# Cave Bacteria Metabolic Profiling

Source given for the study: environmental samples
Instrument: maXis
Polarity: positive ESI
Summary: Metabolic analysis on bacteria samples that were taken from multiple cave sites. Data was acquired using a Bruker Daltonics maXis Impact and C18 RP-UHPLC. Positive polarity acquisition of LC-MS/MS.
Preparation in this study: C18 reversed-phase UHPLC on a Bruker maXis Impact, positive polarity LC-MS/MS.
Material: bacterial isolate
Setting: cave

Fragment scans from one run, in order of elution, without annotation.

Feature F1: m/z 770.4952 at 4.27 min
# mass/charge,Abundance %
473.2866,100.0
474.2873,23.4
376.2308,12.8
199.1482,10.2
572.3595,7.6
770.4922,7.3
245.1319,7.2
171.1522,6.3
217.1398,5.9
360.2014,5.8
342.1886,5.3
475.2909,4.8
197.1322,4.6
279.1770,4.3
120.0839,4.1
298.2185,4.0
195.1171,3.5
263.1445,3.2

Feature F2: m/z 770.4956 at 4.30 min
# mass/charge,Abundance %
473.2850,100.0
474.2882,38.3
199.1481,17.2
376.2315,14.2
360.1998,13.8
245.1353,11.9
217.1390,10.1
171.1541,8.3
279.1753,7.1
475.2852,6.3
342.1866,5.9
572.3542,5.6
195.1176,5.3
770.4932,5.3
120.0849,4.9
395.2707,4.7
197.1326,4.6
126.0574,4.2
343.1925,4.0
263.1477,4.0
573.3542,3.8
169.1371,3.7

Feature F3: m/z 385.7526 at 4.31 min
# mass/charge,Abundance %
199.1492,100.0
120.0846,91.1
171.1535,68.1
280.2082,40.9
132.1095,36.6
229.0971,32.4
167.1232,29.0
184.0792,28.6
86.0983,28.4
217.1375,26.8
98.0658,26.4
169.1363,24.3
195.1182,24.3
130.0672,23.9
294.1908,23.5
296.1982,23.5
200.2443,22.6
197.1311,22.5
182.0895,21.2
200.1522,19.9
205.1377,19.8
263.1546,18.8
202.1094,18.7
279.1751,18.5
195.1549,17.2
146.1041,17.0
126.0977,16.7
131.0744,15.9

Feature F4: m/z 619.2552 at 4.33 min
# mass/charge,Abundance %
357.1186,100.0
232.0695,50.2
540.0176,40.5
245.1316,36.4
475.2639,34.2
217.1405,29.0
360.1936,28.6
260.0655,27.4
116.0751,25.3
229.1617,22.1
329.1211,20.5
358.1192,17.1
477.9920,17.1
183.1560,16.7
351.9734,16.5
330.1276,15.0
382.1680,14.8
455.9940,14.8
359.1232,13.7
475.9946,13.7
104.0592,12.4
393.9784,12.4
505.1994,12.3
224.1388,12.1
257.0995,12.0
321.2252,11.9
323.1776,11.7
136.0774,11.6

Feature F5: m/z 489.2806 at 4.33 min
# mass/charge,Abundance %
229.1598,100.0
120.0828,24.1
233.1395,21.0
230.1633,10.9
183.1515,8.1
156.0802,6.0
120.0612,5.8
203.1026,5.7
116.0753,5.6
183.1241,5.2
130.0693,5.0
286.1535,4.9
245.1347,4.8
103.0422,4.7
342.1373,4.6
292.1396,4.5
98.0983,4.3
257.1496,4.2
378.1167,4.2
348.1382,4.1
383.8434,4.1
250.1721,3.9
86.0637,3.8
358.1808,3.7
261.1335,3.6
370.2918,3.6
478.7237,3.6
102.0594,3.5

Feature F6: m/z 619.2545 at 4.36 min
# mass/charge,Abundance %
357.1178,100.0
116.0725,75.7
478.0039,70.6
260.0672,67.0
232.0698,65.9
540.0241,54.2
217.1358,41.0
358.1208,35.7
298.1763,33.0
245.1287,32.1
558.0286,30.3
393.9834,30.0
130.0657,28.5
360.2037,28.3
455.9960,28.3
229.1570,25.0
120.0829,23.0
316.1722,23.0
228.1092,22.0
335.1809,20.7
540.0948,20.1
183.1515,19.2
302.1512,19.1
445.2620,18.7
475.2613,18.7
327.2171,18.5
430.2618,18.3
329.1190,18.2

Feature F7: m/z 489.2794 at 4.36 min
# mass/charge,Abundance %
229.1583,100.0
233.1356,31.5
230.1617,21.8
86.0636,17.9
120.0840,15.9
120.0630,15.3
116.0719,15.0
261.1293,9.4
199.1019,9.0
213.1253,9.0
215.1448,9.0
102.0934,8.7
325.2643,8.4
232.0750,8.3
84.0481,7.7
312.1815,7.7
234.1359,7.6
317.1809,7.5
311.1316,7.4
323.1828,7.3
293.1180,7.2
178.9606,7.1
183.1553,7.1
114.0580,7.0
338.1082,6.8
263.1440,6.7
184.1189,6.6
186.0145,6.6

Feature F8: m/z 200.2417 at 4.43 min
# mass/charge,Abundance %
200.2421,100.0
116.1463,29.3
101.9527,4.4
176.8551,3.3
171.0977,2.8
114.1305,2.7
116.0085,2.6
111.1344,2.6
152.0201,2.6
156.1506,2.6
105.0752,2.4
131.9783,2.4
144.0916,2.4
154.0686,2.4
132.0408,2.3
141.9410,2.3
84.9634,2.3
91.0540,2.3
96.9389,2.3
96.9555,2.2
141.0449,2.2
153.0267,2.2
82.9472,2.2
97.9898,2.2
149.0327,2.2
151.0487,2.1
155.0782,2.1
117.1524,2.1

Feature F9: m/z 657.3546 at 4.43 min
# mass/charge,Abundance %
277.1609,100.0
249.1638,92.3
136.0797,69.9
263.1461,38.9
129.1044,37.2
278.1617,32.3
188.0753,30.9
205.1035,28.6
137.0822,28.3
120.0846,27.1
326.2147,26.1
213.1172,25.9
235.1498,25.5
245.1160,21.1
359.1948,20.9
229.1576,20.4
231.1060,20.1
263.1119,20.1
244.1314,19.9
352.1916,19.9
240.1381,19.2
655.2983,17.9
203.1026,17.8
635.3252,17.5
86.1003,17.4
276.0974,17.2
199.1486,16.8
313.1854,15.8

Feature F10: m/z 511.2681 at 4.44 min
# mass/charge,Abundance %
227.1226,100.0
255.1178,89.5
283.1135,22.6
130.0681,18.3
228.1240,16.8
256.1207,16.7
229.1594,11.5
284.1136,4.7
257.1316,4.0
158.0598,3.4

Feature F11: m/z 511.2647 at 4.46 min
# mass/charge,Abundance %
227.1230,100.0
255.1182,84.6
228.1247,34.9
283.1138,30.6
256.1201,20.1
130.0678,15.6
229.1609,13.3
284.1199,8.7
230.1595,6.7
454.2206,3.1

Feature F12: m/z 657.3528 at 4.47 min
# mass/charge,Abundance %
136.0793,100.0
249.1637,82.1
277.1608,59.4
129.1046,52.8
188.0747,39.0
235.1489,37.9
86.0971,35.6
137.0815,32.6
229.1598,31.1
227.1253,28.3
409.2505,28.3
312.2262,27.9
360.1961,26.1
278.1587,25.4
426.1859,25.2
319.1911,23.8
199.1460,23.6
370.1907,23.6
326.2084,23.1
211.1458,22.9
244.0971,22.9
167.1234,22.7
245.1202,22.7
397.2218,22.7
201.1276,22.4
422.1854,22.4
427.2003,22.2
244.1312,21.8

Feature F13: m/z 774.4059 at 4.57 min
# mass/charge,Abundance %
235.1117,100.0
207.1168,70.3
136.0794,67.8
348.1987,57.0
129.1044,29.1
249.1685,24.9
334.1831,24.8
349.1958,24.7
229.1542,23.7
569.3041,21.6
277.1591,20.0
352.1714,17.3
240.1398,17.2
709.4064,15.8
263.1454,15.5
402.2340,15.3
188.0727,15.1
84.0826,15.0
601.3221,15.0
205.0995,14.7
249.1265,14.7
137.0829,14.1
483.2711,13.6
230.1272,13.3
774.4144,13.3
159.0985,12.7
440.2297,12.7
488.2393,12.7

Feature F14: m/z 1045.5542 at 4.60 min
# mass/charge,Abundance %
1045.5570,100.0
415.2374,81.4
425.2223,80.4
443.2352,55.5
613.3386,49.1
839.3983,49.1
542.2975,45.4
173.0958,41.5
326.1525,40.3
609.3110,38.4
938.4709,36.7
543.3000,35.2
344.1628,35.0
243.1501,34.9
524.2859,34.6
595.3251,33.2
889.4938,31.5
444.2336,29.7
441.2559,29.6
352.1689,28.4
129.1068,27.1
205.1022,26.8
342.1839,25.1
397.2263,24.4
514.3008,24.0
614.3396,24.0
939.4723,23.3
840.4097,22.5

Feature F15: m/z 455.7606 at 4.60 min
# mass/charge,Abundance %
110.0738,100.0
252.2031,41.9
144.0671,33.2
225.1034,32.9
325.1671,32.6
155.0925,30.1
272.1255,28.0
255.0988,23.9
307.1537,23.4
353.1584,23.1
266.1241,21.0
141.0660,20.8
207.0933,19.3
426.2174,18.8
309.2241,18.2
271.1435,16.6
242.2123,16.4
391.1689,16.2
290.1367,16.0
159.0801,15.6
200.2395,15.6
101.0760,15.1
209.0788,14.5
197.1069,14.4
224.1223,13.7
167.0938,12.6
434.1761,12.4
84.0450,12.0

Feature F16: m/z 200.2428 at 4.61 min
# mass/charge,Abundance %
200.2416,100.0
116.1457,19.8
117.1492,2.3
114.1311,1.5

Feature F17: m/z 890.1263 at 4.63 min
# mass/charge,Abundance %
183.1167,100.0
120.0830,91.1
836.4459,70.8
136.0790,63.6
527.2352,44.6
858.3025,44.5
102.0561,42.3
653.7784,42.0
837.4517,41.4
723.3539,39.2
790.3056,36.4
421.1614,36.1
277.1577,35.8
235.1120,35.3
653.2791,32.2
532.2241,30.5
667.7668,28.8
229.1544,28.5
789.8160,28.3
229.1247,28.1
818.3144,27.8
418.7215,27.7
238.1248,27.1
256.1160,26.9
114.0389,26.0
667.2886,25.8
789.3035,25.8
509.1956,25.2

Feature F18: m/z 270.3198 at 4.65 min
# mass/charge,Abundance %
270.3199,100.0
186.2259,47.9
187.2259,9.3
184.2077,5.7
144.0862,5.4
185.0750,4.4
204.0971,3.4
223.1002,3.4
201.1390,3.3
110.0723,3.1
227.1110,3.0
81.0732,2.9
112.0035,2.9
92.0571,2.9
254.1468,2.9
173.0923,2.8
104.0405,2.7
103.1321,2.7
105.0669,2.6
159.0375,2.5
169.0806,2.5
188.2286,2.5
144.0510,2.4
197.1530,2.4
137.0996,2.4
155.0430,2.4
213.0811,2.4
209.9848,2.3

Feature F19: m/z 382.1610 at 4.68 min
# mass/charge,Abundance %
200.2411,100.0
182.0523,28.2
250.1153,19.4
201.2437,14.7
194.0537,5.9
184.0494,3.3
382.1655,3.1

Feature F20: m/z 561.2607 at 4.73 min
# mass/charge,Abundance %
525.2689,100.0
561.2640,82.4
441.2207,46.7
525.7665,38.9
394.1962,36.8
430.6909,36.2
394.7034,27.3
430.2008,27.0
441.7192,23.4
395.2099,23.0
476.7299,22.3
475.7276,20.9
547.2656,20.9
477.2336,18.9
526.2587,17.1
201.2455,17.0
512.7548,16.6
547.7598,16.3
81.0748,15.9
195.1331,15.7
442.2150,15.7
308.2122,15.2
95.0678,15.1
382.6654,14.9
422.2095,14.9
476.2347,14.7
427.2224,14.4
550.2808,14.4

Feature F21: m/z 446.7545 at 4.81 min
# mass/charge,Abundance %
144.0829,100.0
110.0736,99.2
266.2152,60.4
179.0961,54.8
245.1683,54.2
207.0917,38.5
257.1278,37.8
200.2405,34.6
335.1527,32.2
240.1012,27.6
307.1562,25.6
436.2030,24.5
206.1585,24.0
155.0952,23.5
238.2214,22.2
224.1156,21.5
161.1120,20.6
286.6861,19.4
193.1124,19.2
266.1282,19.1
176.0832,17.9
240.1999,17.9
295.2402,17.7
241.0855,16.8
93.0477,16.7
412.2001,16.7
150.0698,16.6
278.1300,15.9

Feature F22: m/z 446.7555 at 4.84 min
# mass/charge,Abundance %
144.0842,100.0
245.1692,39.5
161.1109,11.4
206.1588,9.8
228.1427,7.0
110.0735,5.6
200.2408,5.5
122.0986,3.7

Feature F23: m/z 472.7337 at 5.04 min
# mass/charge,Abundance %
110.0720,100.0
312.6651,70.5
300.1577,46.3
353.1605,44.8
322.1717,42.0
225.0991,41.3
321.6718,38.4
162.0716,31.7
267.1527,30.9
408.7083,29.0
197.1047,26.7
313.6578,26.4
326.6589,26.1
335.6649,26.0
428.2050,25.5
179.0911,25.0
325.1655,24.8
272.1297,24.5
155.0948,23.9
271.1442,23.3
249.1021,23.2
337.2529,21.9
363.6873,21.7
354.6862,19.7
370.1890,19.0
307.6776,18.8
335.1546,18.8
428.7103,18.7

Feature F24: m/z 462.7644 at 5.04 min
# mass/charge,Abundance %
110.0721,100.0
280.2301,37.5
353.1611,34.2
207.0896,32.4
225.1019,25.7
278.1255,25.5
257.1240,23.9
270.2475,19.1
197.1054,18.8
221.1010,18.5
258.1133,17.7
408.2930,17.7
111.0764,17.6
281.2358,17.4
123.1225,17.2
293.6946,16.3
325.1643,15.7
208.0714,15.2
295.2036,15.2
198.0919,15.1
260.1230,15.1
240.1064,15.0
159.0789,14.8
241.0948,14.7
242.1265,14.7
316.1402,14.7
337.2496,14.5
309.2531,14.3

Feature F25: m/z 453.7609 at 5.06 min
# mass/charge,Abundance %
110.0726,100.0
179.0953,78.2
207.0896,40.1
280.2292,40.0
307.1546,23.7
198.0894,23.0
240.0995,21.0
257.1275,20.4
335.1501,20.4
150.0676,19.2
270.2457,18.1
436.1968,17.0
193.1109,15.6
309.2581,15.2
155.0938,14.2
258.1118,13.7
266.1272,13.5
337.2505,13.5
101.0723,13.1
129.0680,12.4
84.0465,11.0
162.0693,10.9
221.1070,10.8
298.2365,10.7
412.1993,10.5
176.0812,10.2
239.1154,10.0
122.0728,10.0

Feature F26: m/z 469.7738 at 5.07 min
# mass/charge,Abundance %
110.0728,100.0
225.1002,43.1
280.2299,39.0
353.1597,34.5
325.1650,31.0
197.1051,25.5
144.0674,23.9
266.1259,23.8
271.1418,23.6
255.1009,23.1
179.0939,22.0
272.1277,21.6
307.1545,16.6
370.1888,16.3
337.2531,15.6
270.2440,15.3
391.1747,13.9
161.0937,12.8
335.1501,12.5
281.2334,12.3
221.1036,11.2
155.0950,11.1
302.7008,11.0
309.2588,10.4
254.2138,10.3
256.1025,9.8
150.0696,9.7
129.0668,9.5

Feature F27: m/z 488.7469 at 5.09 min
# mass/charge,Abundance %
488.7477,100.0
110.0721,81.7
457.7314,81.4
466.7277,72.1
470.7307,64.7
306.6691,58.8
307.1673,58.8
467.2317,58.1
449.7245,53.6
458.2234,51.4
442.7257,51.2
480.2414,50.7
448.7177,48.3
321.6712,47.4
363.6909,45.9
267.0924,45.2
452.2230,44.8
438.2186,44.5
294.1603,43.6
310.0746,43.6
479.7331,41.9
366.2055,41.7
291.2433,41.2
458.7273,40.9
473.7343,40.5
300.1562,40.2
221.1072,39.8
437.2422,39.8

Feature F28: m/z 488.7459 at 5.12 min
# mass/charge,Abundance %
110.0725,100.0
442.7208,88.8
466.7302,85.9
479.7430,85.9
488.7457,84.0
480.2385,71.8
457.7287,71.5
451.7231,59.3
340.1219,55.8
450.2187,51.6
361.0997,47.4
224.0715,43.9
313.6627,43.6
267.0911,42.6
473.7453,41.7
456.2159,41.4
458.2260,41.4
272.1638,39.7
437.2323,39.7
452.2308,39.7
179.0951,38.8
285.1432,38.5
300.1544,38.1
325.1290,37.8
233.0762,37.2
215.0749,36.9
456.7354,36.9
465.2383,36.9

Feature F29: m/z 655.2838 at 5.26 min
# mass/charge,Abundance %
655.2808,100.0
375.1416,11.6
337.2145,11.3
139.0581,10.5
256.1273,10.0
339.2219,9.7
351.0737,9.7
356.0859,9.7
357.1708,9.7
315.1819,9.6
380.7643,9.5
315.1608,9.3
213.1257,9.0
381.1328,8.8
399.1928,8.8
294.9899,8.7
323.6886,8.7
327.3071,8.6
336.1807,8.6
267.1616,8.5
402.1093,8.5
469.1198,8.5
587.7794,8.5
244.1269,8.3
329.3998,8.3
434.6916,8.3
138.0753,8.2
195.1107,8.2

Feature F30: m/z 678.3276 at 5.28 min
# mass/charge,Abundance %
325.1313,100.0
211.1452,97.5
183.1507,83.3
353.1274,60.5
258.0511,36.5
326.1306,26.6
212.1462,16.9
339.2260,15.9
337.2095,14.5
354.1263,14.3
450.1800,13.7
229.1591,13.3
184.1524,12.8
163.0876,12.4
563.2501,11.9
327.1431,11.8
259.0565,11.2
116.0724,9.7
326.2025,9.6
240.0440,9.5
355.1458,8.5
78.0058,8.1
158.0476,8.0
110.0776,7.8
421.1937,7.7
441.5317,7.7
322.1833,7.5
115.9946,7.4

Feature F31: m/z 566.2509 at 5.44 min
# mass/charge,Abundance %
271.2267,100.0
337.2047,25.6
272.2300,23.9
309.0174,23.3
286.0144,21.4
278.0236,21.0
291.0087,19.7
331.2067,19.1
307.1988,17.5
326.1567,16.0
136.9283,15.6
155.0114,14.5
397.1929,14.5
266.8817,14.1
337.1038,14.1
414.1230,14.1
342.0992,13.9
271.0741,13.7
169.0297,13.5
172.0303,13.5
273.0807,13.5
303.1396,13.5
175.1074,13.1
331.1006,13.1
109.1056,12.9
209.1624,12.9
344.1779,12.7
439.1823,12.7

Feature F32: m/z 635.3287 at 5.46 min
# mass/charge,Abundance %
635.3251,100.0
313.2039,12.2
110.0731,9.9
206.0406,9.7
331.2168,9.3
309.1889,9.0
425.1658,8.7
326.1594,7.7
543.1145,7.1
343.1996,6.8
576.1115,6.5
271.2148,6.5
272.9475,6.5
286.0450,6.5
327.1517,6.5
500.9894,6.3
171.1086,6.1
360.1741,6.1
402.2239,6.1
385.2799,6.0
164.8383,6.0
328.0728,5.9
541.0550,5.9
263.1958,5.8
299.2275,5.8
341.2441,5.8
614.1832,5.8
388.0747,5.7

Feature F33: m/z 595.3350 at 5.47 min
# mass/charge,Abundance %
271.2305,100.0
272.2306,17.3
127.0411,15.0
229.0526,14.2
98.9882,13.8
155.0151,13.3
97.1054,12.9
120.0801,12.8
215.1978,12.6
211.0408,12.4
145.0487,10.0
85.0285,9.9
173.0201,9.1
97.0290,8.2
533.2050,8.2
337.2031,7.9
197.1970,7.4
474.2604,7.4
339.2218,7.3
299.2592,7.2
101.0573,7.1
81.0741,7.1
373.1375,7.1
317.1833,6.8
321.2078,6.8
321.2428,6.8
136.0991,6.7
228.1608,6.7

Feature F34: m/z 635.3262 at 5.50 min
# mass/charge,Abundance %
635.3215,100.0
309.1898,18.1
382.9926,17.1
320.1922,16.4
155.0105,15.1
355.1974,15.1
308.9417,14.9
341.2132,14.5
337.2002,13.9
127.0640,12.1
315.1366,12.1
480.9801,12.1
632.3096,12.0
310.0863,11.4
102.0959,11.3
359.1331,11.3
347.0096,11.1
295.1822,10.7
550.9102,10.7
303.2014,10.5
163.0336,10.4
473.0688,10.4
543.1581,10.4
194.9879,10.2
130.0820,10.1
160.9111,10.1
215.2019,9.9
340.1419,9.9

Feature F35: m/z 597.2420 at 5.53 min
# mass/charge,Abundance %
271.2274,100.0
155.0092,17.3
272.2311,15.1
299.2621,13.3
95.0886,9.9
317.1791,9.9
98.9816,9.7
337.2084,8.8
247.0518,8.7
213.0377,7.7
211.0453,7.6
309.0135,6.8
321.2238,6.8
454.1870,6.8
271.0505,6.6
121.0992,6.5
507.0261,6.5
101.0960,6.3
234.9783,6.2
481.2282,6.2
58.9968,6.1
109.1041,6.1
273.0866,5.7
335.1195,5.7
311.1230,5.5
296.1396,5.4
367.3384,5.3
383.0583,5.3

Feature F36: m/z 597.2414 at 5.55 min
# mass/charge,Abundance %
271.2295,100.0
272.2324,25.4
155.0099,11.7
337.2032,9.4
315.1727,8.5
229.0448,8.1
335.1838,8.0
355.1996,8.0
355.2258,7.9
215.2020,7.6
339.2196,7.6
294.0659,7.2
173.0209,7.1
309.1870,6.9
422.6846,6.9
123.1134,6.5
235.1427,6.4
267.1084,6.4
317.1850,6.4
270.8444,6.2
440.2356,6.2
537.2874,6.1
595.3162,6.1
98.9857,6.0
357.2292,6.0
415.1580,6.0
235.0482,6.0
472.7064,6.0

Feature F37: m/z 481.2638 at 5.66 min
# mass/charge,Abundance %
481.2606,100.0
279.1977,16.6
94.0753,16.1
235.1216,14.7
297.1368,14.7
317.1973,14.7
271.2308,14.0
95.0904,13.4
435.2497,13.1
169.0087,12.2
114.9752,12.0
199.0531,12.0
311.1654,11.9
192.9338,11.7
260.1248,11.7
426.2644,11.7
215.1466,11.5
280.1351,11.2
336.2196,11.2
413.2612,11.2
228.1275,11.0
278.0729,11.0
228.9810,10.8
245.1070,10.8
269.1418,10.8
338.2273,10.8
151.9691,10.6
154.9398,10.6

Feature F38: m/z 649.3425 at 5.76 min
# mass/charge,Abundance %
649.3372,100.0
409.1692,14.2
339.2274,13.0
133.0895,11.3
437.2013,10.4
244.1246,9.3
365.1149,8.7
237.2234,7.6
401.7971,7.3
308.9509,7.0
381.2254,7.0
228.0735,6.9
471.5712,6.9
476.0017,6.9
191.0335,6.8
226.1085,6.8
264.9690,6.7
289.0886,6.7
533.6498,6.7
109.1075,6.6
341.2354,6.6
169.1329,6.5
262.1936,6.5
308.0526,6.5
365.0904,6.5
151.0516,6.4
629.6934,6.4
325.0802,6.3

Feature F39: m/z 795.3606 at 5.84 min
# mass/charge,Abundance %
409.1758,100.0
410.1805,20.9
173.0173,12.6
183.0056,11.4
616.1590,7.2
411.1881,7.0
299.0476,6.1
697.7703,6.1
599.2490,6.1
127.0415,6.0
736.1686,5.6
284.1314,5.5
244.1430,5.4
111.1328,5.3
626.1960,5.3
438.1979,5.2
381.2603,5.1
650.5531,5.1
297.2223,5.0
479.7121,5.0
199.0725,4.9
452.0673,4.9
261.8523,4.9
285.2382,4.9
443.0982,4.9
535.3727,4.9
217.0926,4.8
539.0815,4.8

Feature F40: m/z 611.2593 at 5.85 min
# mass/charge,Abundance %
285.2431,100.0
286.2444,22.9
409.1820,13.6
155.0105,10.3
421.2408,8.4
363.1078,6.9
287.2519,5.8
337.1969,5.7
123.1134,5.5
309.0160,5.5
290.9984,5.0
229.0472,4.9
437.1968,4.6
255.0267,4.4
319.1945,4.4
83.0809,4.3
234.9932,4.3
149.0184,4.2
321.2172,4.2
339.1635,4.1
85.1016,4.1
335.1523,4.1
357.9248,4.0
137.1337,4.0
332.6787,4.0
352.1382,4.0
98.9874,3.9
331.1283,3.9

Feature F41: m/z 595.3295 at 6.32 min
# mass/charge,Abundance %
335.1516,100.0
353.1672,59.0
317.1432,50.9
271.2328,24.8
595.3285,22.5
299.2628,21.5
336.1649,17.4
318.1839,16.8
539.2632,15.1
337.2050,14.9
245.0977,13.3
556.2655,12.4
297.1179,12.3
318.1435,10.2
540.2531,9.9
354.1793,9.5
289.1562,9.2
335.1891,9.2
312.2324,8.9
553.2972,8.9
200.2384,8.8
421.1215,8.6
127.0417,8.3
223.0285,8.2
270.3216,8.2
335.2328,8.0
336.0813,8.0
214.0925,7.9

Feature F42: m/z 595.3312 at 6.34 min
# mass/charge,Abundance %
335.1523,100.0
353.1669,78.3
271.2321,66.8
317.1457,50.5
595.3397,44.6
317.1795,42.9
337.1497,33.9
336.1621,31.7
299.2626,25.4
247.0591,24.4
351.2291,20.2
259.9551,20.0
144.0810,19.8
337.1921,19.8
347.0914,19.3
319.1026,18.3
111.1183,17.6
318.1558,17.6
331.1329,17.3
429.0641,17.3
351.1397,16.8
417.0686,16.8
252.9648,16.6
532.3065,16.6
99.0836,16.3
268.1658,16.3
179.1735,16.1
280.1685,16.1

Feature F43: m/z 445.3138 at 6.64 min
# mass/charge,Abundance %
445.3135,100.0
152.0819,13.2
121.9452,12.5
339.2285,10.1
102.0979,9.9
181.0434,9.3
187.0922,8.6
178.0523,8.5
242.9303,8.4
197.0446,8.2
142.9545,8.1
265.7266,8.1
135.1198,7.9
329.1859,7.9
226.1294,7.4
265.1663,7.4
133.0643,7.3
158.0975,7.3
313.0864,7.3
317.2646,7.3
372.0398,7.3
189.1479,7.2
332.1028,7.2
300.1976,7.1
345.9848,7.1
169.0579,7.0
359.2560,7.0
179.0191,6.9

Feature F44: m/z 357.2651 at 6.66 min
# mass/charge,Abundance %
357.2615,100.0
337.2086,15.7
138.0680,14.7
152.1017,12.5
255.0273,12.2
144.0238,11.6
156.0246,11.4
309.2228,11.3
171.0696,11.1
184.1129,11.0
297.1406,11.0
298.0940,11.0
296.2162,10.8
151.0933,10.7
94.1178,10.5
187.0435,10.5
279.2326,10.5
355.0769,10.2
131.0543,10.0
149.1280,10.0
199.0449,10.0
150.0835,9.9
119.9778,9.7
190.9595,9.7
312.2939,9.7
299.0969,9.6
182.1170,9.4
145.0538,9.3

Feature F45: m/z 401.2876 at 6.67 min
# mass/charge,Abundance %
401.2867,100.0
283.2621,27.0
296.2975,15.8
339.2261,13.7
338.2241,10.8
146.0947,9.2
321.2104,8.3
377.3501,6.9
213.0817,6.8
385.3151,6.6
182.0587,6.4
309.1522,6.4
98.9235,6.2
239.0549,6.2
114.0925,6.1
181.9890,6.1
260.9883,6.1
347.3028,6.1
133.1080,6.0
229.0114,6.0
305.2196,6.0
129.1023,6.0
313.2076,6.0
105.0800,5.9
107.1029,5.9
210.0085,5.9
212.0558,5.9
242.1846,5.9

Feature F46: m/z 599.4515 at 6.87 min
# mass/charge,Abundance %
311.2212,100.0
312.2224,39.5
271.2320,14.6
319.1948,12.9
309.2388,10.2
345.2000,9.5
155.0157,9.2
200.2361,7.4
308.1124,7.0
313.2804,7.0
269.1598,6.5
233.2088,6.3
324.1997,6.3
185.1806,6.2
135.0854,6.1
271.3263,6.1
311.6877,6.1
301.1736,5.8
350.6970,5.8
313.2261,5.7
158.9106,5.6
400.1340,5.6
539.6323,5.6
316.1897,5.4
317.1865,5.4
373.2569,5.4
375.0409,5.4
136.9306,5.3

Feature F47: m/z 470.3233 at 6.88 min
# mass/charge,Abundance %
186.0891,100.0
232.0935,55.4
299.2546,15.7
140.0819,13.7
99.0561,11.2
187.0943,11.0
157.0621,10.8
215.0692,9.9
188.0954,9.1
340.2914,8.5
322.2783,8.1
232.1374,7.9
147.0791,7.5
120.1303,7.3
424.3222,7.3
179.1365,7.2
238.0665,7.2
366.2279,7.0
405.2717,6.9
131.0498,6.7
249.0527,6.7
296.2574,6.7
331.2165,6.7
213.1108,6.6
438.1833,6.5
195.0660,6.4
142.0792,6.3
155.0850,6.3

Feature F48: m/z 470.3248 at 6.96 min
# mass/charge,Abundance %
186.0882,100.0
232.0942,33.0
140.0837,23.9
157.0616,16.7
187.0924,11.7
215.0676,8.8
233.0984,8.2
296.2616,5.0
169.0612,4.4
123.0566,3.7
214.0853,3.7
171.0785,3.2
125.0734,3.0

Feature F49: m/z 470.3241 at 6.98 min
# mass/charge,Abundance %
186.0883,100.0
232.0946,57.4
140.0829,16.4
215.0687,16.2
187.0879,15.8
169.0617,13.1
233.0962,11.4
157.0636,10.8
296.2571,8.6
467.8094,8.5
322.2659,5.4
214.0848,5.2
158.0658,5.0
470.3207,4.6
95.1039,4.1
85.1018,3.9
237.0522,3.7
85.0798,3.7
195.0639,3.7
170.0676,3.5
149.8960,3.5
175.0258,3.5
307.1779,3.5
143.8760,3.4
374.2135,3.4
199.8871,3.3
96.0873,3.3
159.0333,3.3

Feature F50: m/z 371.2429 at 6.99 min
# mass/charge,Abundance %
371.2424,100.0
107.0844,23.0
369.3565,22.6
135.1189,21.9
95.0877,21.8
81.0752,20.5
147.1167,20.5
199.1319,19.3
243.2112,18.3
93.0755,17.1
324.3286,16.3
94.9624,16.1
109.1043,16.1
77.0377,15.9
105.0800,15.4
187.9526,14.8
324.2819,14.8
329.1647,14.4
290.1782,14.2
133.0620,13.8
88.0405,13.6
137.1330,13.2
161.1330,13.2
124.0883,12.8
130.0641,12.6
150.1359,12.6
181.0570,12.6
269.1075,12.6

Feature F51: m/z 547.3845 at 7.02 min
# mass/charge,Abundance %
547.3846,100.0
299.2574,14.6
271.2319,12.8
146.0996,12.0
331.2093,11.4
81.0724,11.1
249.1969,10.2
147.0860,10.1
523.2690,10.1
279.1949,9.9
294.1468,9.6
270.0463,9.5
319.1125,9.5
278.1397,9.3
349.2431,9.3
394.1328,9.3
119.0825,9.2
165.1014,9.2
253.0789,9.2
95.0846,9.1
320.7195,8.9
275.0125,8.8
381.9982,8.8
264.9532,8.6
343.2327,8.6
439.7001,8.6
423.2010,8.5
524.4427,8.5
